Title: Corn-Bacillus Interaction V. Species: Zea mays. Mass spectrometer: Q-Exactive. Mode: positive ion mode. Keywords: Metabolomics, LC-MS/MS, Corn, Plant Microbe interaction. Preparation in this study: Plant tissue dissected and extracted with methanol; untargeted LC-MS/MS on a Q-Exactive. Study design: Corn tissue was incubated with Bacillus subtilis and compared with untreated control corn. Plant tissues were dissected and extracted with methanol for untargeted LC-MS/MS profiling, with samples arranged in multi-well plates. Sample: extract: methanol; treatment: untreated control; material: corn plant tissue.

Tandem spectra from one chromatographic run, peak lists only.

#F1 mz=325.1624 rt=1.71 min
m=86.0976;h=3  m=89.0605;h=3  m=121.0292;h=4  m=133.0882;h=5  m=177.0716;h=3  m=183.1522;h=5  m=213.1251;h=6  m=256.9066;h=3  m=296.2951;h=4  m=298.9380;h=3  m=307.1227;h=3  m=307.1549;h=5  m=325.1619;h=100

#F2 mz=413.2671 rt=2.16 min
m=86.0973;h=10  m=101.0602;h=13  m=271.1091;h=12  m=413.2654;h=100

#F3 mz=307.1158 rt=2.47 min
m=81.0707;h=3  m=95.0864;h=3  m=97.0652;h=4  m=99.0453;h=4  m=107.0860;h=3  m=109.1018;h=4  m=124.0879;h=5  m=161.0977;h=4  m=163.0755;h=3  m=200.1490;h=12  m=203.1082;h=4  m=289.1151;h=3  m=289.1446;h=10  m=290.1150;h=3  m=291.1613;h=4  m=307.1189;h=100

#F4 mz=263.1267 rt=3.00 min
m=81.0707;h=8  m=84.9604;h=10  m=105.0706;h=10  m=107.0864;h=11  m=119.0862;h=10  m=121.1023;h=9  m=135.0041;h=9  m=157.1026;h=13  m=163.1138;h=11  m=191.1091;h=12  m=205.1247;h=8  m=217.1231;h=13  m=219.1406;h=10  m=227.1299;h=9  m=240.9126;h=10  m=245.1209;h=21  m=247.1354;h=10  m=263.1298;h=100

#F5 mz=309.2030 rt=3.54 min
m=83.0865;h=2  m=93.0703;h=2  m=95.0864;h=2  m=107.0864;h=2  m=121.0304;h=2  m=121.1023;h=2  m=123.0821;h=3  m=145.1024;h=2  m=203.1454;h=2  m=249.1529;h=2  m=263.1683;h=1  m=270.0802;h=2  m=273.1537;h=2  m=291.1627;h=2  m=291.1981;h=3  m=293.1793;h=2  m=306.6849;h=2  m=309.2025;h=100

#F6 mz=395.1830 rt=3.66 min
m=81.0707;h=4  m=93.0708;h=6  m=109.1019;h=3  m=121.0300;h=3  m=121.1023;h=5  m=133.1028;h=5  m=147.1184;h=3  m=395.1833;h=100

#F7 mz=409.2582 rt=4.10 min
m=80.9488;h=6  m=90.9775;h=3  m=95.0865;h=5  m=101.0605;h=6  m=107.0863;h=4  m=109.1020;h=4  m=121.1021;h=3  m=133.1032;h=3  m=137.0979;h=3  m=145.1025;h=4  m=177.1294;h=4  m=229.0794;h=3  m=319.1974;h=5  m=337.2126;h=5  m=369.2030;h=7  m=387.2108;h=5  m=393.2053;h=4  m=409.2558;h=100

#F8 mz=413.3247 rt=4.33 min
m=80.9488;h=3  m=81.0707;h=6  m=86.0972;h=3  m=90.9773;h=5  m=93.0711;h=3  m=95.0862;h=6  m=107.0862;h=6  m=109.0655;h=3  m=109.1021;h=5  m=119.0865;h=6  m=121.1025;h=4  m=135.1179;h=4  m=159.1188;h=4  m=187.1508;h=3  m=219.1036;h=3  m=369.2111;h=5  m=373.2002;h=3  m=413.3303;h=100

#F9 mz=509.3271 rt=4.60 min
m=81.0702;h=4  m=89.0608;h=5  m=95.0867;h=4  m=107.0867;h=5  m=109.1022;h=6  m=119.0859;h=5  m=121.1027;h=5  m=123.0813;h=4  m=123.1179;h=5  m=133.1028;h=4  m=140.0693;h=5  m=147.1174;h=5  m=151.0768;h=4  m=159.1192;h=4  m=213.1286;h=4  m=282.0769;h=4  m=467.3597;h=7  m=509.3308;h=100

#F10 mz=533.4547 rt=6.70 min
m=95.0861;h=1  m=533.4540;h=100

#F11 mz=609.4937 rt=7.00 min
m=102.0676;h=4  m=111.0441;h=10  m=163.1117;h=5  m=165.0911;h=100  m=166.0944;h=11  m=181.1223;h=14  m=203.1065;h=6  m=217.1225;h=7
